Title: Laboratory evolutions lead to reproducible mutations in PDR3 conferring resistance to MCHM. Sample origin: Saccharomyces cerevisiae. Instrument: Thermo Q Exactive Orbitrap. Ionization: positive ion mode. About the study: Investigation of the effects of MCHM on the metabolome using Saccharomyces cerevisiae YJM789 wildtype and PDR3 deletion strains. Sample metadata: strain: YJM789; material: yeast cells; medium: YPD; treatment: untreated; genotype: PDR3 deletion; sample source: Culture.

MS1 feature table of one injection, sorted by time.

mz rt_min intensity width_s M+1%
171.006 3.27 1.6e6 7 -
91.028 3.27 1.6e6 5 -
120.543 3.27 1.4e6 8 -
84.960 3.27 1.2e6 7 -
227.046 3.27 1.2e6 9 -
143.061 3.27 1.2e6 7 -
146.500 3.27 1.1e6 7 -
163.491 3.27 1.1e6 8 -
154.486 3.27 9.7e5 8 -
83.518 3.27 9.4e5 7 -
190.505 3.27 9.2e5 6 -
121.040 3.27 9.1e5 10 -
166.028 3.27 8.8e5 20 -
113.534 3.27 8.7e5 8 -
123.546 3.27 8.5e5 8 -
151.023 3.27 8.3e5 18 -
143.997 3.27 7.9e5 8 -
106.029 3.27 7.7e5 8 -
167.515 3.27 7.5e5 5 -
192.999 3.27 7.3e5 6 -
104.533 3.27 6.9e5 9 -
168.011 3.27 6.5e5 7 -
79.019 3.27 6.2e5 8 -
144.992 3.27 6.1e5 10 -
288.920 3.27 6.1e5 10 -
102.050 3.27 6.1e5 5 -
336.156 3.27 6.0e5 4 71
143.011 3.27 6.0e5 7 -
157.029 3.27 6.0e5 6 -
226.146 3.27 5.9e5 6 -
176.516 3.27 5.4e5 5 -
112.036 3.27 5.3e5 10 -
125.535 3.27 5.3e5 10 -
178.997 3.27 5.2e5 6 -
82.020 3.27 5.1e5 9 -
273.955 3.27 4.9e5 6 -
154.005 3.27 4.8e5 7 -
56.966 3.27 4.6e5 7 -
103.533 3.27 4.6e5 9 -
102.040 3.27 4.4e5 6 -
214.918 3.27 4.3e5 3 -
414.551 3.27 4.2e5 6 -
118.047 3.27 4.1e5 7 -
70.511 3.27 4.0e5 6 -
103.035 3.27 3.8e5 10 -
211.479 3.27 3.8e5 5 -
120.045 3.27 3.7e5 6 -
376.532 3.27 3.5e5 3 -
125.046 3.27 3.4e5 7 -
82.519 3.27 3.3e5 6 -
212.033 3.27 3.3e5 4 -
246.659 3.27 3.2e5 5 -
490.580 3.27 3.0e5 7 -
231.971 3.27 3.0e5 7 -
184.003 3.27 2.9e5 12 -
234.970 3.27 2.9e5 6 -
170.576 3.27 2.8e5 7 -
176.084 3.27 2.7e5 10 -
113.538 3.27 2.6e5 7 -
159.024 3.27 2.6e5 7 -
179.003 3.27 2.5e5 5 -
80.989 3.27 2.5e5 9 -
177.958 3.27 2.4e5 18 -
260.675 3.27 2.3e5 10 -
115.035 3.27 2.2e5 5 -
112.535 3.27 2.0e5 10 -
162.547 3.27 2.0e5 10 -
154.014 3.27 1.9e5 8 -
91.525 3.27 1.9e5 3 -
310.948 3.27 1.9e5 4 -
266.938 3.27 1.7e5 6 -
214.956 3.27 1.5e5 4 -
70.013 3.29 1.7e6 8 -
102.039 3.29 1.4e6 4 -
218.975 3.29 7.7e5 34 -
102.030 3.29 6.8e5 9 -
92.523 3.29 5.6e5 7 -
260.925 3.29 5.4e5 14 -
260.011 3.29 5.0e5 15 -
102.019 3.29 4.9e5 8 -
191.089 3.29 4.3e5 10 -
187.526 3.29 4.1e5 5 -
205.515 3.29 4.1e5 6 -
81.518 3.29 3.8e5 6 -
181.491 3.29 3.8e5 4 -
237.176 3.29 3.1e5 6 -
576.302 3.29 3.1e5 6 -
151.039 3.29 3.1e5 5 -
129.979 3.29 3.0e5 8 -
193.492 3.29 3.0e5 14 -
123.548 3.29 2.7e5 8 -
192.988 3.29 2.5e5 10 -
181.040 3.29 2.5e5 10 -
131.553 3.29 2.5e5 9 -
354.717 3.29 2.4e5 7 -
213.019 3.29 2.3e5 7 -
195.513 3.29 1.9e5 7 -
285.457 3.29 1.8e5 5 -
340.011 3.29 1.6e5 5 -
119.547 3.29 1.5e5 5 -
